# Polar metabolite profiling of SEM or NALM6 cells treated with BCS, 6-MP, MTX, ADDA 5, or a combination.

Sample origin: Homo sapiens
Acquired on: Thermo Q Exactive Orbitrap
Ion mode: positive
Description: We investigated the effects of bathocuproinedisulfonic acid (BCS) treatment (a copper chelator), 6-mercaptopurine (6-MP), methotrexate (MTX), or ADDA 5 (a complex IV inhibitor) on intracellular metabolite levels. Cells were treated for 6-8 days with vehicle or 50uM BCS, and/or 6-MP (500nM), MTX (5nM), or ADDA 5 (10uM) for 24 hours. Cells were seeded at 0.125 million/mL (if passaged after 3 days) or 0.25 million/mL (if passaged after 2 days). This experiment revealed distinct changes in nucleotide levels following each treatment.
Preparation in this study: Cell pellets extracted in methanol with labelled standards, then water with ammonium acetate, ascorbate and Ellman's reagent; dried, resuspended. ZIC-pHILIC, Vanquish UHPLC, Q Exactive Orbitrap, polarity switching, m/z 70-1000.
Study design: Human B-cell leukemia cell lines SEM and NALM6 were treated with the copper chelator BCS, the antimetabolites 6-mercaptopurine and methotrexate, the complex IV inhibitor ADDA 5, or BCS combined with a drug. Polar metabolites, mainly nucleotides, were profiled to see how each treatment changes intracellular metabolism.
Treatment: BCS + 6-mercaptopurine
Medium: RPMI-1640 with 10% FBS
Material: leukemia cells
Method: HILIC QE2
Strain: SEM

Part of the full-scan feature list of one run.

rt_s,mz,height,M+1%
723,126.055,1.2e6,-
723,388.048,9.2e5,15
723,115.039,2.0e5,-
725,144.066,1.1e6,7
725,618.072,2.8e5,-
725,467.114,1.9e5,-
728,263.087,3.6e5,-
728,176.103,3.0e5,-
728,245.077,2.3e5,-
729,249.072,2.6e5,-
731,475.083,2.4e5,-
732,319.066,4.4e5,-
732,716.982,2.7e5,25
732,364.051,1.4e5,-
734,502.002,1.6e6,11
734,506.959,4.8e5,-
734,97.029,1.7e5,-
735,506.945,1.6e6,24
735,547.972,1.1e6,26
735,444.031,4.9e5,-
735,523.972,3.2e5,-
737,613.125,4.3e5,30
737,320.108,2.2e5,-
737,528.941,1.6e5,-
740,384.077,5.9e5,12
740,417.970,2.0e5,-
741,320.061,8.5e5,13
741,176.995,6.4e5,-
741,310.008,4.4e5,-
741,245.040,2.0e5,-
743,292.982,4.9e5,-
743,337.076,2.2e5,-
743,305.061,1.7e5,-
743,301.066,1.7e5,-
744,314.964,3.3e5,-
744,356.082,1.5e5,-
746,362.985,2.5e5,-
747,322.992,7.6e5,-
749,363.067,1.4e6,13
749,621.192,1.7e5,-
750,341.003,2.1e5,-
750,396.077,2.1e5,-
750,606.085,1.9e5,-
752,153.023,1.7e6,5
752,365.031,1.7e6,10
752,362.083,5.1e5,14
752,387.013,4.7e5,11
752,461.104,2.6e5,23
753,483.992,1.7e6,11
753,546.988,1.5e5,-
755,505.960,6.8e5,-
759,361.040,6.0e5,15
759,383.022,2.5e5,18
759,621.318,2.1e5,-
759,710.363,2.1e5,-
759,378.066,1.7e5,-
759,335.072,1.5e5,-
761,709.934,4.4e5,-
761,621.443,2.0e5,-
762,710.220,3.7e5,-
762,262.050,2.8e5,-
762,185.056,1.9e5,-
764,148.061,1.1e6,7
764,633.160,7.9e5,23
764,344.049,6.3e5,-
764,402.024,4.4e5,10
764,710.077,3.8e5,-
764,709.791,3.6e5,13
764,288.082,3.3e5,-
764,828.256,2.9e5,-
764,245.077,2.7e5,-
764,248.040,2.4e5,-
764,611.178,2.0e5,-
764,136.039,1.9e5,-
765,168.034,6.5e5,-
765,289.066,3.9e5,12
765,828.089,3.6e5,-
765,159.040,3.3e5,-
765,493.095,1.4e5,-
767,709.647,1.9e5,-
767,392.082,1.8e5,-
767,403.061,1.7e5,-
767,189.160,1.7e5,-
767,993.707,1.6e5,-
767,993.506,1.6e5,-
767,190.050,1.4e5,-
770,359.058,3.9e5,-
770,827.922,2.1e5,110
771,402.087,5.2e5,-
771,424.101,4.8e5,15
771,243.965,3.9e5,-
771,398.092,2.2e5,-
771,321.045,2.0e5,-
773,480.098,4.1e5,20
773,463.071,2.7e5,16
773,710.507,1.4e5,-
774,333.093,6.0e5,14
774,407.043,5.5e5,14
776,485.053,3.1e5,20
779,334.077,5.5e5,13
